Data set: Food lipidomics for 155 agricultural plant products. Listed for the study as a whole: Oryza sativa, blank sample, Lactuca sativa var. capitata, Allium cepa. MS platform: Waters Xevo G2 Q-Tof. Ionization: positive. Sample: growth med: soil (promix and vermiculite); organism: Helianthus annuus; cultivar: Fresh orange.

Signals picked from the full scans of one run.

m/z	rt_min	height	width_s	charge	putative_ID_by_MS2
409.272	1.52	2.6e3	5	-
335.258	1.56	1.8e3	5	-
546.364	1.56	1.5e3	4	-
353.268	1.59	2.3e4	10	1
532.347	1.59	1.2e4	10	-
261.220	1.59	3.0e3	10	-
1051.621	1.59	2.1e3	5	-
521.335	1.59	1.9e3	5	1
515.321	1.59	1.9e3	10	1
537.302	1.60	7.1e3	10	1
231.137	1.60	1.8e3	5	-
520.339	1.69	8.0e3	11	1
409.274	1.72	1.6e3	4	-
521.340	1.72	1.9e3	2	1
488.295	1.77	1.6e3	6	1
856.540	1.77	1.6e3	5	1
504.323	1.79	1.2e4	4	1
487.296	1.79	5.6e3	4	-
545.352	1.79	3.3e3	4	-
228.233	1.81	2.7e3	4	-
546.364	1.81	2.0e3	6	1
742.469	1.82	2.7e3	5	1
995.555	1.83	9.2e3	4	2
995.806	1.84	1.1e4	3	2
995.306	1.84	4.0e3	4	-
758.468	1.86	2.0e3	5	1
740.458	1.87	6.5e3	5	1
745.414	1.87	2.9e3	5	1
496.339	1.90	8.8e3	5	-
454.292	1.91	1.8e3	4	-
497.343	1.92	2.3e3	5	-
353.265	1.94	1.5e3	3	-
992.311	1.94	7.0e3	4	-
991.811	1.95	1.3e4	4	1
991.561	1.95	1.0e4	4	2
1322.085	1.95	5.1e3	3	1
1321.751	1.95	4.4e3	3	-
991.310	1.96	4.7e3	4	-
1322.417	1.96	4.7e3	3	1
393.277	1.97	2.2e3	4	1
995.556	1.98	2.3e3	3	-
995.315	1.98	1.9e3	4	-
375.264	1.98	3.6e3	3	-
618.428	2.03	4.0e3	5	-
619.434	2.04	4.8e3	3	1
439.343	2.06	6.8e3	2	1
439.340	2.06	6.4e3	4	1
888.532	2.06	4.7e3	4	1
421.331	2.06	1.8e3	4	-
319.300	2.06	1.7e3	3	1
686.452	2.07	2.2e3	2	-
336.325	2.08	1.1e4	4	1
228.195	2.11	1.8e3	5	-
609.451	2.13	2.7e3	3	1
822.541	2.13	1.9e3	4	1
771.504	2.14	3.9e3	3	1
845.498	2.14	2.2e3	6	1
788.514	2.14	2.0e3	5	1
787.501	2.14	2.0e3	4	-
839.551	2.14	1.9e3	3	-
352.320	2.15	9.0e3	4	1
840.547	2.15	6.7e3	4	1
856.542	2.15	6.1e3	4	1
838.535	2.15	3.9e3	4	1
625.446	2.15	2.2e3	3	1
629.263	2.15	1.8e3	6	-
845.507	2.15	1.8e3	4	1
566.381	2.16	1.5e5	5	1
301.216	2.20	1.4e4	5	1
315.252	2.29	4.8e4	4	1
301.236	2.29	3.7e3	4	-
259.190	2.29	3.3e3	4	1
395.315	2.30	3.8e3	5	-
352.320	2.30	2.2e3	6	-
691.445	2.32	1.5e3	5	-
726.477	2.33	4.1e4	4	1
731.433	2.33	1.2e4	5	1
547.398	2.33	3.2e3	4	-
530.390	2.33	2.9e3	4	-
256.263	2.37	8.7e3	4	1
743.434	2.38	3.1e3	3	1
721.452	2.38	2.6e3	4	1
559.398	2.39	3.0e3	4	1
738.482	2.40	4.1e3	5	1
826.525	2.40	4.1e3	5	1
784.477	2.41	2.8e3	5	-
772.521	2.42	2.5e3	4	1
680.478	2.42	1.7e3	4	-
785.469	2.42	1.6e3	4	-
354.338	2.43	1.9e3	4	-
638.442	2.47	2.2e3	3	-
411.307	2.48	3.3e3	3	-
467.336	2.50	4.0e3	4	-
282.278	2.50	2.8e3	5	-
583.412	2.54	2.6e4	9	1
601.422	2.55	9.0e4	9	1	C40H57O4+
600.416	2.55	5.5e4	10	-
565.403	2.55	9.4e3	9	1
481.350	2.55	7.2e3	5	-
181.122	2.55	3.0e3	9	1
179.070	2.57	5.3e3	5	1
599.411	2.57	3.1e3	6	-
463.341	2.57	2.0e3	4	1
828.538	2.60	5.4e3	6	-
367.283	2.60	4.1e3	3	-
1076.895	2.60	2.0e3	5	3
824.549	2.61	9.6e3	6	1
840.546	2.61	3.6e3	4	1
829.526	2.62	3.9e3	6	1
327.289	2.63	8.9e3	4	-
786.492	2.63	5.6e3	3	1
267.269	2.63	4.4e3	3	-
249.258	2.63	1.5e3	3	-
282.221	2.64	1.1e4	4	-
1148.671	2.64	5.0e3	3	3
309.280	2.64	2.9e3	3	-
601.422	2.68	2.8e5	6	1	C40H57O4+
583.413	2.70	2.6e4	6	1
228.195	2.70	1.2e4	6	-
986.602	2.70	7.8e3	5	1
1071.892	2.70	2.9e3	5	3
193.159	2.70	2.6e3	4	-
491.350	2.70	2.5e3	9	-
221.154	2.70	1.8e3	5	-
444.373	2.70	1.6e3	6	-
481.350	2.73	6.4e4	5	1
463.340	2.73	1.4e4	5	1
498.376	2.73	1.2e4	6	1	C28H52NO6+
970.605	2.73	3.5e3	4	-
423.344	2.73	3.1e3	4	-
503.335	2.73	2.6e3	5	-
199.098	2.73	2.3e3	5	-
539.402	2.73	2.0e3	5	-
773.519	2.73	1.5e3	5	-
179.072	2.76	9.9e3	5	-
496.362	2.76	4.0e3	5	-
804.531	2.77	5.1e3	5	1
810.521	2.77	1.8e3	4	1
762.484	2.78	1.2e4	8	1
284.294	2.78	1.2e4	3	1
1143.328	2.84	9.7e3	3	3
228.197	2.84	7.3e3	4	-
1071.555	2.84	2.6e3	5	3
567.415	2.87	1.5e3	6	-
433.795	2.88	4.4e3	5	2
848.575	2.89	9.1e3	8	1
439.342	2.91	3.0e3	5	1
495.366	2.92	1.2e4	6	1	C29H51O6+
1066.225	2.93	3.8e3	6	3
310.312	2.93	3.7e3	7	-
512.392	2.93	3.3e3	4	1
790.526	2.93	1.9e3	11	-
824.547	2.96	5.2e4	6	1
808.554	2.96	2.7e4	6	1
611.465	2.96	2.7e4	8	1
806.534	2.96	1.6e4	6	1
813.515	2.96	7.7e3	7	1
627.461	2.96	4.6e3	6	-
776.509	2.96	3.6e3	5	1
775.526	2.96	3.6e3	6	-
812.533	2.96	3.1e3	8	-
755.499	2.96	2.8e3	6	-
794.534	2.96	1.9e3	9	-
796.535	2.96	1.7e3	8	-
179.071	2.99	4.3e3	8	-
811.489	2.99	2.3e3	7	-
812.510	2.99	2.1e3	8	-
601.422	3.03	5.2e4	9	1	C40H57O4+
600.415	3.03	2.9e4	8	-
395.313	3.03	1.6e4	3	1
336.329	3.03	1.5e3	8	-
850.594	3.07	1.2e4	10	1
809.551	3.07	6.3e3	13	-
434.802	3.07	4.4e3	8	-
442.803	3.07	2.5e3	10	2
433.793	3.07	2.1e3	8	-
599.407	3.07	2.0e3	17	-
413.781	3.07	1.6e3	8	-
814.550	3.10	2.3e3	13	1
391.282	3.12	4.4e4	7	1
509.382	3.12	3.6e4	8	1	C30H53O6+
585.427	3.12	1.6e4	8	1
149.024	3.12	1.4e4	8	1
526.409	3.12	1.1e4	4	1
567.420	3.12	8.1e3	8	1
584.419	3.12	7.3e3	11	-
167.034	3.12	7.0e3	7	-
279.158	3.12	6.0e3	7	-
491.371	3.12	4.9e3	4	1
209.081	3.12	2.2e3	6	-
531.360	3.12	1.7e3	6	-
181.122	3.12	1.6e3	10	-
524.393	3.15	5.7e3	5	-
613.479	3.15	2.3e3	8	-
395.367	3.16	8.4e3	6	-
179.070	3.16	7.9e3	6	-
592.454	3.16	5.2e3	5	1
810.561	3.16	3.7e3	9	1
371.314	3.16	3.3e3	6	1
848.583	3.16	3.0e3	10	-
